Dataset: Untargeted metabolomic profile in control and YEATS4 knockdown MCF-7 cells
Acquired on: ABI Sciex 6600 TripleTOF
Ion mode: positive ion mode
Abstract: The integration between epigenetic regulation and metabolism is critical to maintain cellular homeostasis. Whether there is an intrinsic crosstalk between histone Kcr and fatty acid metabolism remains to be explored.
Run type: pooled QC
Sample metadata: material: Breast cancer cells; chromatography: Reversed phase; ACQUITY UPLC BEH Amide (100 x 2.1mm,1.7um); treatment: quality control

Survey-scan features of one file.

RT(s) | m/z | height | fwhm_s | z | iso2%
217 | 118.089 | 1.5e3 | 31 | - | -
218 | 263.148 | 8.8e3 | 4 | 1 | -
218 | 526.335 | 5.7e3 | 6 | 1 | -
218 | 361.288 | 2.4e3 | 4 | 1 | -
218 | 100.993 | 2.1e3 | 7 | - | -
218 | 621.328 | 1.7e3 | 5 | 1 | -
218 | 124.090 | 9.5e3 | 11 | - | -
218 | 189.013 | 4.7e3 | 15 | - | -
218 | 414.349 | 1.7e3 | 4 | 1 | -
219 | 339.302 | 6.2e3 | 5 | 1 | -
219 | 229.104 | 2.6e3 | 4 | - | -
219 | 348.012 | 1.7e3 | 9 | - | -
220 | 307.055 | 1.3e4 | 6 | 1 | 14
220 | 253.128 | 8.2e3 | 3 | 1 | -
220 | 305.107 | 2.0e3 | 8 | - | -
220 | 528.359 | 1.8e3 | 4 | 1 | -
220 | 119.076 | 1.3e4 | 4 | - | -
220 | 298.026 | 9.4e3 | 5 | 1 | 29
220 | 437.051 | 8.6e3 | 3 | 1 | 59
220 | 238.002 | 6.8e3 | 5 | 1 | 36
220 | 279.031 | 4.8e3 | 4 | - | -
220 | 117.060 | 4.5e3 | 4 | - | -
220 | 223.115 | 4.2e3 | 4 | - | -
220 | 328.038 | 4.2e3 | 4 | - | -
220 | 141.014 | 3.9e3 | 4 | - | -
220 | 206.088 | 3.8e3 | 3 | - | -
220 | 459.031 | 2.9e3 | 5 | - | -
220 | 350.021 | 2.8e3 | 6 | - | -
220 | 456.021 | 2.3e3 | 5 | 1 | 45
220 | 91.057 | 2.2e3 | 5 | - | -
220 | 183.026 | 1.8e3 | 5 | - | -
220 | 282.048 | 1.6e3 | 3 | - | -
220 | 461.031 | 1.6e3 | 3 | - | -
221 | 158.122 | 6.0e3 | 3 | - | -
221 | 245.068 | 3.4e3 | 3 | - | -
221 | 285.062 | 2.5e3 | 5 | - | -
221 | 426.010 | 2.3e3 | 7 | - | -
221 | 281.028 | 2.0e3 | 5 | - | -
222 | 225.077 | 1.4e4 | 4 | 1 | -
222 | 351.198 | 4.7e3 | 9 | 1 | 15
222 | 176.042 | 4.3e3 | 3 | - | -
222 | 301.019 | 2.3e3 | 18 | - | -
222 | 144.106 | 1.6e3 | 3 | - | -
222 | 324.163 | 1.5e3 | 4 | - | -
223 | 257.084 | 1.1e4 | 4 | 1 | -
223 | 230.129 | 4.9e3 | 8 | 1 | 9
223 | 496.287 | 3.0e3 | 11 | 1 | -
223 | 85.030 | 2.6e3 | 4 | - | -
223 | 429.014 | 2.3e3 | 17 | 1 | -
223 | 209.086 | 1.9e3 | 4 | - | -
223 | 498.300 | 1.7e3 | 7 | - | -
223 | 313.283 | 1.5e3 | 6 | - | -
224 | 316.998 | 8.7e3 | 18 | 1 | -
224 | 273.058 | 6.5e3 | 4 | 1 | -
224 | 252.179 | 2.7e3 | 21 | - | -
224 | 233.157 | 2.5e3 | 6 | - | -
224 | 623.343 | 2.3e3 | 5 | 1 | -
224 | 603.318 | 2.0e3 | 3 | - | -
224 | 571.313 | 2.6e3 | 4 | 1 | -
224 | 341.319 | 2.5e3 | 5 | - | -
224 | 208.177 | 2.4e3 | 23 | - | -
224 | 621.326 | 2.2e3 | 4 | - | -
224 | 274.985 | 2.1e3 | 34 | - | -
224 | 582.335 | 2.0e3 | 6 | - | -
224 | 760.616 | 1.6e3 | 29 | - | -
225 | 282.059 | 1.2e4 | 5 | - | -
225 | 601.357 | 1.0e4 | 5 | 1 | -
225 | 150.082 | 9.0e3 | 7 | - | -
225 | 311.270 | 5.8e3 | 5 | 1 | -
225 | 342.074 | 4.0e3 | 4 | 1 | -
225 | 639.306 | 3.5e3 | 5 | 1 | -
225 | 328.235 | 2.9e3 | 7 | 1 | -
225 | 375.179 | 2.0e3 | 3 | - | -
225 | 565.334 | 2.0e3 | 4 | 1 | -
225 | 372.083 | 1.7e3 | 3 | - | -
226 | 396.192 | 5.8e3 | 4 | 1 | -
226 | 302.158 | 5.5e3 | 5 | - | -
226 | 229.162 | 5.2e3 | 7 | - | -
226 | 159.001 | 3.4e3 | 12 | - | -
226 | 274.176 | 2.8e3 | 4 | - | -
226 | 378.181 | 2.5e3 | 3 | - | -
226 | 418.174 | 2.0e3 | 3 | - | -
226 | 95.026 | 1.7e3 | 4 | - | -
226 | 303.154 | 1.6e3 | 6 | - | -
226 | 581.332 | 5.6e3 | 5 | - | -
226 | 158.122 | 5.4e3 | 3 | - | -
226 | 599.344 | 4.9e3 | 5 | 1 | -
228 | 152.075 | 2.6e3 | 9 | - | -
228 | 253.127 | 2.0e3 | 4 | 1 | -
229 | 555.316 | 7.2e3 | 4 | 1 | 7
229 | 573.327 | 4.5e3 | 4 | 1 | -
229 | 237.062 | 1.8e3 | 3 | - | -
229 | 455.329 | 1.6e3 | 6 | 1 | -
230 | 126.069 | 1.7e3 | 3 | - | -
230 | 210.996 | 4.5e3 | 14 | - | -
230 | 326.159 | 2.6e3 | 4 | 1 | -
230 | 553.299 | 2.6e3 | 4 | 1 | -
230 | 399.005 | 1.9e3 | 11 | - | -
230 | 571.310 | 1.7e3 | 4 | - | -
231 | 197.135 | 3.8e3 | 4 | - | -
231 | 474.993 | 1.5e3 | 12 | 1 | -
232 | 286.986 | 1.1e4 | 12 | 1 | -
232 | 118.089 | 3.8e3 | 7 | - | -
232 | 104.110 | 2.5e3 | 9 | - | -
232 | 368.992 | 2.3e3 | 7 | - | -
232 | 244.974 | 2.2e3 | 7 | - | -
232 | 444.982 | 1.9e3 | 7 | 1 | -
232 | 414.970 | 1.7e3 | 6 | 1 | -
233 | 251.053 | 2.9e3 | 3 | - | -
233 | 214.961 | 2.8e3 | 6 | - | -
233 | 304.198 | 2.4e3 | 5 | - | -
233 | 180.984 | 2.3e3 | 9 | - | -
233 | 338.980 | 2.0e3 | 7 | 1 | -
233 | 169.139 | 1.7e3 | 10 | - | -
233 | 608.346 | 1.7e3 | 2 | - | -
233 | 226.090 | 1.7e3 | 7 | - | -
234 | 392.049 | 2.4e3 | 8 | - | -
234 | 253.128 | 2.0e3 | 4 | - | -
234 | 216.112 | 1.6e3 | 5 | - | -
235 | 91.056 | 1.5e4 | 4 | 1 | -
235 | 534.213 | 1.4e4 | 4 | 1 | -
235 | 191.091 | 1.2e4 | 3 | - | -
235 | 102.048 | 1.1e4 | 4 | - | -
235 | 93.072 | 9.0e3 | 4 | - | -
235 | 518.234 | 8.7e3 | 3 | 1 | 20
235 | 391.108 | 8.2e3 | 6 | - | -
235 | 266.084 | 6.6e3 | 4 | - | -
235 | 388.102 | 5.0e3 | 3 | - | -
235 | 286.584 | 5.0e3 | 5 | - | -
235 | 291.081 | 4.9e3 | 4 | 1 | -
235 | 583.680 | 4.8e3 | 2 | - | -
235 | 776.261 | 4.4e3 | 3 | 1 | -
235 | 737.250 | 3.9e3 | 4 | 1 | -
235 | 591.667 | 3.7e3 | 3 | - | -
235 | 294.076 | 3.3e3 | 6 | - | -
235 | 148.080 | 3.2e3 | 4 | - | -
235 | 210.057 | 3.0e3 | 6 | - | -
235 | 798.246 | 2.9e3 | 6 | - | -
235 | 721.268 | 2.7e3 | 5 | - | -
235 | 354.151 | 2.7e3 | 4 | - | -
235 | 501.667 | 2.4e3 | 3 | - | -
235 | 220.116 | 2.3e3 | 24 | - | -
235 | 337.182 | 2.2e3 | 5 | - | -
235 | 403.087 | 1.8e3 | 6 | - | -
236 | 611.174 | 1.5e4 | 3 | - | -
236 | 573.226 | 1.4e4 | 3 | - | -
236 | 227.088 | 1.3e4 | 3 | 1 | 24
236 | 170.065 | 9.9e3 | 4 | - | -
236 | 248.086 | 9.8e3 | 7 | - | -
236 | 650.183 | 9.7e3 | 3 | - | -
236 | 245.068 | 8.5e3 | 7 | - | -
236 | 387.100 | 8.3e3 | 3 | - | -
236 | 119.076 | 8.0e3 | 4 | - | -
236 | 130.068 | 7.2e3 | 3 | - | -
236 | 117.060 | 6.3e3 | 3 | - | -
236 | 119.723 | 6.1e3 | 5 | - | -
236 | 353.149 | 6.0e3 | 5 | - | -
236 | 430.122 | 5.2e3 | 5 | 1 | -
236 | 282.038 | 5.0e3 | 3 | 1 | -
236 | 689.196 | 4.8e3 | 3 | - | -
236 | 105.072 | 4.5e3 | 4 | - | -
236 | 603.190 | 3.7e3 | 4 | - | -
236 | 373.117 | 3.7e3 | 3 | - | -
236 | 143.076 | 3.3e3 | 3 | - | -
236 | 427.113 | 3.2e3 | 3 | - | -
236 | 165.587 | 3.1e3 | 3 | - | -
236 | 218.099 | 3.0e3 | 9 | - | -
236 | 509.659 | 2.8e3 | 3 | - | -
236 | 426.110 | 2.8e3 | 3 | - | -
236 | 407.607 | 2.6e3 | 4 | - | -
236 | 222.051 | 2.4e3 | 5 | - | -
236 | 815.266 | 2.1e3 | 4 | - | -
236 | 262.083 | 2.0e3 | 4 | - | -
236 | 656.203 | 1.6e3 | 3 | - | -
237 | 303.076 | 1.1e4 | 6 | 1 | -
237 | 115.057 | 5.3e3 | 5 | - | -
237 | 142.071 | 4.3e3 | 3 | - | -
237 | 469.134 | 2.7e3 | 3 | - | -
237 | 287.098 | 2.4e3 | 4 | - | -
237 | 187.507 | 2.2e3 | 5 | - | -
237 | 837.257 | 2.2e3 | 3 | - | -
237 | 412.130 | 1.7e3 | 3 | - | -
237 | 559.251 | 1.5e3 | 3 | - | -
237 | 485.303 | 9.1e3 | 3 | - | -
237 | 243.053 | 9.1e3 | 6 | - | -
237 | 85.030 | 8.1e3 | 4 | - | -
237 | 195.070 | 6.1e3 | 4 | - | -
237 | 329.019 | 3.1e3 | 3 | - | -
237 | 537.187 | 2.7e3 | 4 | - | -
237 | 375.129 | 1.8e3 | 5 | - | -
238 | 231.457 | 1.3e4 | 5 | - | -
238 | 330.135 | 1.2e4 | 3 | 1 | -
238 | 250.083 | 3.9e3 | 5 | - | -
238 | 506.113 | 2.9e3 | 5 | - | -
238 | 320.024 | 1.9e3 | 5 | - | -
238 | 362.035 | 8.8e3 | 7 | 1 | -
238 | 286.047 | 7.5e3 | 7 | - | -
238 | 467.098 | 5.7e3 | 7 | 1 | -
238 | 371.328 | 3.0e3 | 8 | 1 | -
238 | 274.985 | 2.9e3 | 4 | - | -
